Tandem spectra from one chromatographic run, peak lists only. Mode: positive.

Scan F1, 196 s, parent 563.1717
53.0531,12
57.0718,6
117.0097,227
369.0390,32
369.0648,10
371.0574,19
417.1704,10
481.2240,18
503.2031,28
522.2520,11
533.1570,215
563.1734,999

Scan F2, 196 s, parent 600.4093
219.1751,349
220.1763,599
221.1819,222
221.2006,46
222.1829,101
222.1957,31
314.9831,111
315.9790,18
481.2116,23
482.2302,137
482.2673,23
499.1940,23
539.2369,145
540.1718,48
540.2418,999
583.3943,126
583.4437,75
598.4913,102
600.4052,794

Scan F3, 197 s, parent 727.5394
309.2067,108
323.2317,28
443.2719,129
667.5192,999

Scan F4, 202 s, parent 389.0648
116.9687,323
134.9788,41
152.9891,21
195.0357,999
329.0051,16
371.0539,245
389.0632,129

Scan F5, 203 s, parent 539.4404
59.0624,993
59.0687,150
195.0341,492
451.4409,999

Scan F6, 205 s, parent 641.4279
219.1748,999
582.3754,14
641.4249,478

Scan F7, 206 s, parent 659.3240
659.2017,27
659.2783,156
659.3206,999
659.3669,161

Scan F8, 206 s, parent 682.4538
59.0653,189
195.0343,24
608.2855,86
637.3345,380
682.4519,999

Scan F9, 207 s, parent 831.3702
184.0674,11
195.0368,321
442.9861,9
618.0027,52
619.0019,145
619.0188,57
637.3409,132
771.3747,46
787.1650,82
813.0268,95
831.3687,999

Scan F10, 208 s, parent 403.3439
69.0715,87
95.0864,103
217.0230,39
385.3349,999
403.3385,599

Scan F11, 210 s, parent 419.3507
149.0184,65
149.0331,33
419.3453,150
419.3565,999

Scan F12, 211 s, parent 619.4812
184.0753,286
619.4880,999

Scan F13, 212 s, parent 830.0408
441.9835,204
575.9569,39
575.9915,12
618.0065,999
636.0164,118
812.0373,433
812.0998,23
830.0529,25

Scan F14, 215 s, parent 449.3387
59.0665,736
116.9710,64
116.9804,382
195.0311,308
212.9536,172
255.0001,658
342.0127,109
348.2599,440
408.2595,119
449.3448,999

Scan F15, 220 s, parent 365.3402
67.0586,323
84.0866,155
109.1035,999
116.9667,320
127.0851,254
195.0331,157
264.1318,274
281.1987,283
282.1244,284
282.1504,95

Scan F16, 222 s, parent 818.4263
59.0716,45
184.0730,80
818.4207,999

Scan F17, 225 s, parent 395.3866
55.0571,32
57.0726,35
59.0638,82
59.0691,46
69.0700,204
71.0909,15
81.0733,16
83.0864,16
83.0929,19
84.0820,20
97.1038,52
98.9420,79
111.1191,75
116.9675,46
121.0993,35
123.1153,98
125.1322,36
127.1128,36
135.1153,62
151.1482,39
165.1673,55
184.0758,43
195.0353,126
201.0446,999
224.1164,48
232.9820,65
233.0100,32
233.9836,87
266.1748,35
293.0065,73
294.0101,30
354.3745,80
359.3950,81
377.3354,103
377.3759,165
395.3872,924

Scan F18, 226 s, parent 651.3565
195.0350,38
353.1903,103
595.2944,133
651.3535,999

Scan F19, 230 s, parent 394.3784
59.0648,999
59.0731,271
71.0912,86
148.8910,42
149.0241,284
150.0258,84
184.0730,93
232.9823,742
293.0070,336
293.0272,88
377.2589,66
377.3355,66
394.3768,346

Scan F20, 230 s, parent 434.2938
98.9712,52
195.0341,219
351.1702,49
372.2493,50
374.2706,999
374.2928,227
434.2950,750

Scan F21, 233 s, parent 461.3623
116.9685,38
123.1188,39
125.0562,50
151.0755,11
153.0565,351
155.0571,44
195.0365,136
223.1292,40
235.1543,41
251.1622,56
267.1401,58
321.2056,40
377.2719,52
378.1690,69
400.9465,71
419.3481,626
443.3538,187
461.3601,999

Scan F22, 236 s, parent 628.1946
73.0501,53
149.0486,39
207.0309,87
223.0624,259
241.0741,15
265.0208,21
266.9970,209
281.0503,210
285.0031,17
297.0809,98
297.0946,17
299.0594,11
341.0206,201
355.0681,999
371.0997,936
389.1083,23
429.0892,176
445.1205,303
445.1567,14
593.1552,48
611.1677,114
628.1894,670

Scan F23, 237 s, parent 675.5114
184.0765,68
195.0399,42
237.0827,26
321.2540,31
355.2791,32
377.2627,58
499.3767,13
673.3897,59
675.5141,999

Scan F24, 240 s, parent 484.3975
83.0917,34
175.0157,144
218.0714,25
231.0797,234
299.1402,29
323.2130,53
355.1998,236
355.2285,18
364.2607,69
411.2660,999
467.3277,60
484.3912,233

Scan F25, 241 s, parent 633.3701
116.9691,96
195.0363,999
498.1723,66
573.1506,142
615.1544,74
633.3781,411

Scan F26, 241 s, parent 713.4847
163.1145,482
219.1747,914
219.1982,51
528.2649,999
654.4487,439

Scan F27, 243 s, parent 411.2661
125.1348,22
149.0241,17
150.0279,14
175.0171,228
195.0362,32
217.0176,999
217.1095,14
231.0786,64
231.0941,12
232.9828,14
351.0776,13
355.2017,162
411.2679,300

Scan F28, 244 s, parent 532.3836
111.1186,118
195.0352,782
251.2417,533
259.1566,721
296.1432,578
313.2745,661
353.3000,421
370.3296,862
497.3727,999
515.3524,254
532.3812,258

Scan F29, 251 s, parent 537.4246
59.0630,51
59.0698,61
537.4242,999

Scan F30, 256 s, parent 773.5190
184.0732,402
579.4597,999
614.4899,196
713.3026,53

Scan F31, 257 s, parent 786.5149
59.0634,49
59.0740,16
184.0728,306
207.9983,29
350.1677,8
645.4924,10
669.4958,27
708.1187,11
768.5244,11
768.5596,33
784.0012,11
786.5250,999

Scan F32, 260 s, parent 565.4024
116.9688,45
195.0364,259
268.9502,33
283.2050,15
310.9965,52
329.0079,140
353.0440,31
361.2525,25
371.0541,999
427.2992,18
565.4023,234

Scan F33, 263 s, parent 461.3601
137.0546,19
149.0613,40
149.0975,20
155.0692,20
167.0690,21
195.0341,49
331.2205,15
419.3519,999
425.3269,50
425.3400,34
443.3455,34
443.3710,103
461.3596,543

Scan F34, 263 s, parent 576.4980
67.0581,22
81.0680,18
95.0856,23
109.1016,28
115.0529,22
141.0257,24
145.1010,16
159.1393,17
173.1316,27
179.1456,36
181.1326,27
209.1531,29
223.1669,25
243.2223,42
279.2314,663
280.1466,34
523.4492,62
541.4568,308
559.4724,999
576.4929,900

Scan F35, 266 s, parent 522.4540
59.0626,24
85.0294,61
121.1042,11
135.0853,48
184.0828,28
195.0353,146
341.0205,76
360.3277,238
361.3226,204
376.2979,40
429.0934,106
445.1141,173
445.2793,189
463.3940,88
505.3402,69
505.4203,69
505.4639,23
522.4525,999

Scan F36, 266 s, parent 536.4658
85.0307,27
156.0768,18
195.0343,20
198.1302,70
199.0329,47
281.0516,95
360.3311,61
399.0325,28
495.2375,55
495.2988,21
518.2195,32
518.2371,11
518.2945,65
518.3524,129
518.4941,22
519.1238,97
536.4654,999

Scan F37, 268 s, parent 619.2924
193.0455,9
195.0321,26
275.0433,21
277.0967,52
335.2016,11
376.3041,97
507.1713,234
563.2249,163
586.3104,60
619.2952,999

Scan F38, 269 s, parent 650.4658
88.0445,6
124.0417,6
125.0245,21
156.0645,13
166.0520,44
184.0646,524
184.0894,13
202.0719,90
220.0804,466
300.1409,14
301.1095,14
429.3644,21
446.1748,7
650.4705,999

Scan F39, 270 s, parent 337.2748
59.0627,143
123.1205,275
135.1156,216
143.1353,148
153.0630,153
277.0215,206
277.0391,309
279.0855,103
321.3059,999
337.2775,228

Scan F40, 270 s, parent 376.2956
276.1851,26
315.9903,109
372.2570,89
374.2711,89
376.2926,999

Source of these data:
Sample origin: Homo sapiens
Method: QTOF positive mode
Material: plasma
Title: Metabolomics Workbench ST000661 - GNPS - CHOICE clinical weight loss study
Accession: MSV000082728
